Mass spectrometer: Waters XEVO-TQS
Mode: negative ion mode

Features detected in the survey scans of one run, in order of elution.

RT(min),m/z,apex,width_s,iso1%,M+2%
11.90,168.691,1.6e6,29,-,-
11.90,266.577,1.6e6,34,-,-
11.90,268.690,1.4e6,24,-,-
11.90,151.597,1.2e6,37,-,-
11.90,198.909,8.8e5,18,-,-
11.95,137.128,1.4e6,37,-,-
11.95,180.919,1.3e6,29,-,-
11.95,422.136,1.2e6,18,-,-
11.95,200.765,9.8e5,16,-,-
11.99,241.226,1.6e6,26,-,-
11.99,92.567,1.4e6,69,-,-
11.99,218.051,1.4e6,11,-,-
11.99,632.668,1.2e6,26,-,-
11.99,269.394,1.1e6,24,-,-
11.99,135.591,1.1e6,37,-,-
11.99,264.593,1.0e6,18,-,-
11.99,116.897,1.0e6,45,-,-
11.99,632.284,9.5e5,24,-,-
11.99,310.749,8.3e5,13,-,-
11.99,150.381,7.7e5,11,-,-
12.03,265.361,1.5e6,32,-,-
12.03,576.596,1.5e6,55,-,-
12.03,146.667,1.5e6,21,-,-
12.03,173.172,1.4e6,26,-,-
12.03,135.975,1.2e6,26,-,-
12.03,118.817,1.2e6,16,-,-
12.08,119.201,1.5e6,18,-,-
12.08,170.932,1.5e6,18,-,-
12.12,274.836,1.5e6,32,-,-
12.12,576.340,1.0e6,29,-,-
12.12,296.794,1.0e6,37,-,-
12.16,422.264,1.4e6,53,-,-
12.16,140.457,1.3e6,18,-,-
12.21,200.765,1.5e6,29,-,-
12.21,217.475,1.4e6,79,-,-
12.21,200.829,1.4e6,34,-,-
12.21,227.078,1.4e6,63,-,-
12.21,146.731,1.3e6,42,-,-
12.21,299.098,1.3e6,26,-,-
12.21,135.015,1.0e6,21,-,-
12.21,498.183,1.0e6,21,-,-
12.25,89.110,1.4e6,50,-,-
12.25,264.721,1.4e6,74,-,-
12.25,159.088,1.3e6,16,-,-
12.30,156.975,1.4e6,45,-,-
12.30,88.854,1.2e6,21,-,-
12.34,265.361,1.5e6,37,-,-
12.34,200.958,1.5e6,111,-,-
12.34,264.913,1.5e6,21,-,-
12.34,160.880,1.1e6,24,-,-
12.34,115.168,1.1e6,21,-,-
12.34,632.540,8.4e5,18,-,-
12.38,146.667,1.5e6,13,-,-
12.38,116.961,1.3e6,29,-,-
12.38,218.243,1.1e6,24,-,-
12.38,135.591,1.1e6,21,-,-
12.38,88.982,1.0e6,21,-,-
12.43,422.392,1.5e6,40,-,-
12.43,173.044,1.3e6,16,-,-
12.43,88.918,1.1e6,13,-,-
12.43,147.179,8.7e5,11,-,-
12.47,217.923,1.4e6,21,-,-
12.47,252.813,1.4e6,34,-,-
12.47,119.137,1.3e6,34,-,-
12.47,421.752,1.0e6,16,-,-
12.47,298.970,9.9e5,11,-,-
12.52,226.950,1.6e6,16,-,-
12.52,227.142,1.4e6,47,-,-
12.52,169.139,1.2e6,26,-,-
12.52,292.761,1.2e6,26,-,-
12.56,174.837,1.3e6,45,-,-
12.56,422.520,1.2e6,21,-,-
12.56,422.264,1.1e6,32,-,-
12.56,269.330,1.0e6,24,-,-
12.60,116.704,1.4e6,26,-,-
12.60,180.855,1.4e6,21,-,-
12.60,604.632,1.2e6,18,-,-
12.65,227.334,1.2e6,32,-,-
12.65,136.040,9.8e5,24,-,-
12.65,253.069,8.3e5,34,-,-
12.69,218.243,1.6e6,16,-,-
12.69,171.124,1.3e6,29,-,-
12.69,184.952,1.2e6,11,-,-
12.74,171.764,1.6e6,18,-,-
12.74,151.597,1.4e6,50,-,-
12.74,169.011,1.4e6,16,-,-
12.74,151.533,1.2e6,21,-,-
12.78,298.842,1.3e6,40,-,-
12.82,217.795,1.5e6,18,-,-
12.82,92.631,1.5e6,55,-,-
12.82,172.468,1.4e6,40,-,-
12.82,88.854,1.3e6,34,-,-
12.82,298.586,1.3e6,26,-,-
12.87,117.089,1.4e6,34,-,-
12.87,160.752,1.2e6,21,-,-
12.87,217.987,1.1e6,24,-,-
12.87,89.046,1.1e6,26,-,-
12.87,366.763,8.9e5,21,-,-
12.91,265.297,1.5e6,16,-,-
12.91,632.604,1.5e6,24,-,-
12.91,264.849,1.4e6,11,-,-
12.91,421.752,1.2e6,18,-,-
12.91,632.540,1.2e6,24,-,-
12.91,171.636,9.7e5,16,-,-
12.96,576.468,1.5e6,40,-,-
12.96,159.152,1.3e6,32,-,-
13.00,299.034,1.5e6,18,-,-
13.00,169.075,1.3e6,16,-,-
13.00,134.567,1.2e6,18,-,-
13.00,134.631,1.2e6,24,-,-
13.00,264.913,1.1e6,13,-,-
13.00,88.726,1.1e6,29,-,-
13.04,136.040,1.5e6,21,-,-
13.04,241.034,1.4e6,24,-,-
13.04,338.917,1.4e6,21,-,-
13.04,367.083,1.4e6,55,-,-
13.04,158.703,1.4e6,42,-,-
13.04,135.143,1.4e6,18,-,-
13.09,292.953,1.6e6,24,-,-
13.09,632.156,1.3e6,18,-,-
13.09,116.769,1.3e6,47,-,-
13.13,175.093,1.4e6,26,-,-
13.13,200.765,1.4e6,21,-,-
13.13,241.290,1.3e6,24,-,-
13.13,293.209,1.3e6,21,-,-
13.13,174.645,1.0e6,26,-,-
13.13,367.275,8.6e5,26,-,-
13.13,164.593,7.7e5,18,-,-
13.17,309.021,1.3e6,21,-,-
13.17,232.903,1.2e6,18,-,-
13.17,200.701,1.1e6,18,-,-
13.17,293.081,1.1e6,18,-,-
13.17,253.197,9.6e5,26,-,-
13.22,175.029,1.4e6,32,-,-
13.22,264.721,1.3e6,29,-,-
13.22,451.838,1.3e6,37,-,-
13.22,366.891,1.1e6,21,-,-
13.22,499.207,1.1e6,47,-,-
13.22,424.760,9.6e5,24,-,-
13.22,134.823,9.5e5,40,-,-
13.26,152.301,1.5e6,18,-,-
13.26,256.911,1.3e6,18,-,-
13.26,226.886,1.2e6,16,-,-
13.26,217.987,1.2e6,24,-,-
13.26,138.088,1.1e6,58,-,-
13.26,89.238,1.0e6,37,-,-
13.31,218.051,1.5e6,40,-,-
13.31,157.039,1.5e6,100,-,-
13.31,269.330,1.4e6,26,-,-
13.31,200.637,1.2e6,47,-,-
13.35,152.173,1.6e6,11,-,-
13.35,479.427,1.6e6,90,-,-
13.35,146.859,1.4e6,68,-,-
13.35,88.598,1.4e6,26,-,-
13.39,299.162,1.4e6,32,-,-
13.39,268.818,1.4e6,32,-,-
13.39,232.839,1.3e6,29,-,-
13.39,137.832,1.2e6,21,-,-
13.39,477.635,1.2e6,21,-,-
13.44,293.209,1.3e6,24,-,-
13.44,117.025,1.1e6,63,-,-
13.48,116.897,1.4e6,71,-,-
13.48,157.231,1.3e6,29,-,-
13.48,175.157,1.1e6,42,-,-
13.48,181.111,1.0e6,21,-,-
13.53,227.014,1.5e6,18,-,-
13.53,170.419,1.3e6,37,-,-
13.53,298.842,1.2e6,37,-,-
13.53,116.704,9.7e5,37,-,-
13.57,452.158,1.3e6,45,-,-
13.61,173.108,1.5e6,142,-,-
13.61,137.192,1.4e6,24,-,-
13.61,151.533,1.4e6,21,-,-
13.61,181.047,1.3e6,13,-,-
13.61,117.153,9.6e5,26,-,-
13.66,158.960,1.3e6,18,-,-
13.66,268.882,1.1e6,29,-,-
13.66,116.769,1.1e6,37,-,-
13.70,451.710,1.6e6,32,-,-
13.70,165.042,1.3e6,29,-,-
13.70,172.212,1.2e6,24,-,-
13.70,118.753,8.8e5,18,-,-
13.70,248.908,8.8e5,18,-,-
13.75,172.084,1.3e6,40,-,-
13.75,576.148,1.3e6,18,-,-
13.75,119.073,9.9e5,37,-,-
13.79,174.645,1.5e6,29,-,-
13.79,92.631,1.4e6,61,-,-
13.79,89.110,1.4e6,21,-,-
13.83,173.172,1.2e6,32,-,-
13.88,114.656,1.4e6,40,-,-
13.88,135.719,1.4e6,37,-,-
13.88,264.721,1.2e6,16,-,-
13.88,264.785,1.1e6,13,-,-
13.88,254.542,1.1e6,16,-,-
13.97,284.502,1.1e6,29,-,-
13.97,171.124,1.1e6,42,-,-
13.97,217.795,1.0e6,24,-,-
13.97,88.662,1.0e6,53,-,-
14.01,168.883,1.6e6,53,-,-
14.01,135.783,1.5e6,32,-,-
14.01,241.034,1.1e6,21,-,-
14.01,217.923,9.6e5,21,-,-
14.05,499.207,1.1e6,24,-,-
14.05,366.891,1.1e6,42,-,-
14.05,114.528,1.1e6,18,-,-
14.05,136.680,1.0e6,13,-,-
14.05,137.256,9.4e5,26,-,-
14.10,241.162,1.4e6,71,-,-
14.10,89.174,1.3e6,13,-,-
14.10,164.593,1.2e6,26,-,-
14.10,325.409,1.1e6,13,-,-
14.14,120.994,1.3e6,13,-,-
14.14,200.573,1.3e6,26,-,-
14.14,135.655,1.1e6,24,-,-
14.18,240.970,1.5e6,61,-,-
14.18,156.975,1.5e6,16,-,-
14.18,89.110,1.3e6,13,-,-
14.18,252.749,8.3e5,18,-,-
14.23,168.563,1.5e6,53,-,-
14.23,137.896,1.1e6,40,-,-
14.27,253.197,1.2e6,18,-,-
14.27,136.168,1.0e6,16,-,-
14.27,169.267,8.5e5,18,-,-
14.32,172.916,1.4e6,21,-,-
14.32,93.336,1.2e6,24,-,-
14.32,172.212,1.1e6,21,-,-
14.36,366.955,1.4e6,21,-,-
14.36,451.774,1.3e6,37,-,-
14.36,180.855,8.5e5,34,-,-
14.40,227.334,1.2e6,13,-,-
14.45,241.098,1.6e6,18,-,-
14.45,284.566,1.4e6,18,-,-
14.49,171.700,1.5e6,53,-,-
14.49,632.092,1.3e6,21,-,-
14.49,124.003,1.1e6,34,-,-
14.54,299.034,1.6e6,29,-,-
14.54,116.833,1.3e6,18,-,-
14.54,174.837,1.3e6,18,-,-
14.54,265.297,1.3e6,24,-,-
14.58,240.906,1.3e6,32,-,-
14.58,136.680,1.3e6,21,-,-
14.58,124.131,1.3e6,21,-,-
14.58,367.403,9.1e5,24,-,-
14.62,269.074,1.4e6,21,-,-
14.62,171.572,1.1e6,26,-,-
14.62,293.209,1.1e6,16,-,-
14.62,293.081,9.6e5,21,-,-
14.67,269.330,1.6e6,18,-,-
14.67,222.788,1.0e6,16,-,-
14.71,121.058,1.2e6,16,-,-
14.71,241.226,1.1e6,18,-,-
14.71,121.186,9.5e5,13,-,-
14.80,137.256,1.3e6,26,-,-
